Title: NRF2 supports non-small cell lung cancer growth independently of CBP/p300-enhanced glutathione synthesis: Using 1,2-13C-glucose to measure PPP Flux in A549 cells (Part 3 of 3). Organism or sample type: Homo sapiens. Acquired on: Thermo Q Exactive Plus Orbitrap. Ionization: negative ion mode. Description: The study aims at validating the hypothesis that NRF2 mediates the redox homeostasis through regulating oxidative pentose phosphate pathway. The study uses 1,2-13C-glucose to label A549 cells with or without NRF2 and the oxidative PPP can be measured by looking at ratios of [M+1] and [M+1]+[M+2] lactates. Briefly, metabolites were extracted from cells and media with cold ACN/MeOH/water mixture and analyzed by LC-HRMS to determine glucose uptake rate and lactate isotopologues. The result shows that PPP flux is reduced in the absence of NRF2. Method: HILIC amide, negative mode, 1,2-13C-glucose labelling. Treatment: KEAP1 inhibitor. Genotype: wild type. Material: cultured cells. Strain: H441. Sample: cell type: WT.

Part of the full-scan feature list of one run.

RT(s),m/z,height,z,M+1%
69,239.032,1.5e6,1,8
69,148.906,3.5e5,-,-
69,560.876,8.7e5,-,-
69,562.874,4.1e5,-,-
69,225.016,3.2e5,-,-
70,150.920,4.2e5,-,-
70,722.514,3.5e5,1,42
70,65.013,1.9e6,-,-
70,818.593,7.1e5,1,49
70,123.901,2.0e6,-,-
70,209.094,6.8e5,-,-
71,463.166,1.4e6,1,26
71,95.951,9.3e5,-,-
71,346.872,7.6e5,-,-
71,116.933,4.2e6,-,-
71,348.870,5.5e5,-,-
71,219.986,3.2e5,-,-
71,112.954,8.4e5,-,-
71,217.988,5.0e5,-,-
71,790.562,4.9e5,1,49
71,211.058,4.0e5,-,-
71,200.049,3.3e5,-,-
72,764.546,3.8e5,1,37
72,154.993,3.8e5,-,-
72,68.013,3.4e5,-,-
72,716.524,3.3e5,1,45
72,185.118,3.3e5,-,-
72,62.003,3.0e5,-,-
73,133.991,8.0e5,-,-
73,348.122,7.6e5,1,15
73,258.960,7.0e5,-,-
73,171.102,6.3e5,-,-
73,237.062,4.9e5,-,-
73,148.906,4.0e5,-,-
73,358.886,3.1e5,-,-
73,285.126,1.9e6,1,18
73,258.002,3.3e5,-,-
73,248.846,3.2e5,-,-
73,265.075,7.7e5,-,-
73,267.091,8.9e5,-,-
73,154.993,5.6e5,-,-
73,215.014,4.8e5,-,-
73,382.129,3.3e5,-,-
74,173.118,2.0e6,1,9
74,479.161,8.3e5,1,23
74,94.994,6.8e5,-,-
74,295.042,3.5e5,-,-
74,83.024,3.4e5,-,-
74,147.011,2.9e5,-,-
74,333.092,5.1e6,1,19
74,192.048,4.9e6,1,11
74,242.176,2.5e6,1,12
74,289.102,1.3e6,1,12
74,396.087,1.3e6,1,16
74,214.832,9.2e5,-,-
74,212.834,8.7e5,-,-
74,185.045,7.3e5,-,-
74,433.017,4.6e5,1,26
74,216.830,3.5e5,-,-
74,761.582,1.0e6,1,39
74,121.040,5.3e5,-,-
74,528.274,3.1e5,1,31
74,255.114,3.0e5,-,-
74,95.024,4.3e5,-,-
75,134.894,3.1e6,-,-
75,125.899,1.2e6,-,-
75,370.108,5.0e5,1,24
75,582.378,3.2e5,1,25
75,123.901,2.9e6,-,-
75,136.891,8.7e5,-,-
75,307.112,6.4e5,1,19
75,135.894,3.3e5,-,-
75,425.124,6.7e5,1,23
75,127.896,4.6e5,-,-
75,398.124,3.8e5,-,-
75,250.057,3.0e5,-,-
75,330.032,4.5e5,-,-
75,436.283,3.1e5,1,27
75,249.025,2.9e5,-,-
76,125.060,7.8e5,1,10
76,408.164,5.5e5,-,-
76,148.906,4.3e5,-,-
76,554.347,3.7e5,1,29
76,188.064,3.3e5,-,-
76,347.545,4.3e5,-,-
76,119.034,4.1e5,-,-
76,89.940,4.8e5,-,-
76,132.867,4.6e5,-,-
76,187.060,3.3e6,-,-
76,123.055,3.7e5,-,-
77,347.044,1.1e6,1,10
77,136.990,6.9e5,-,-
77,297.280,3.5e5,-,-
77,236.879,4.1e5,-,-
77,155.001,2.5e6,-,-
77,159.029,2.8e5,-,-
78,172.957,1.2e6,-,-
78,185.012,4.3e5,-,-
78,195.905,3.9e5,-,-
78,122.975,1.2e6,-,-
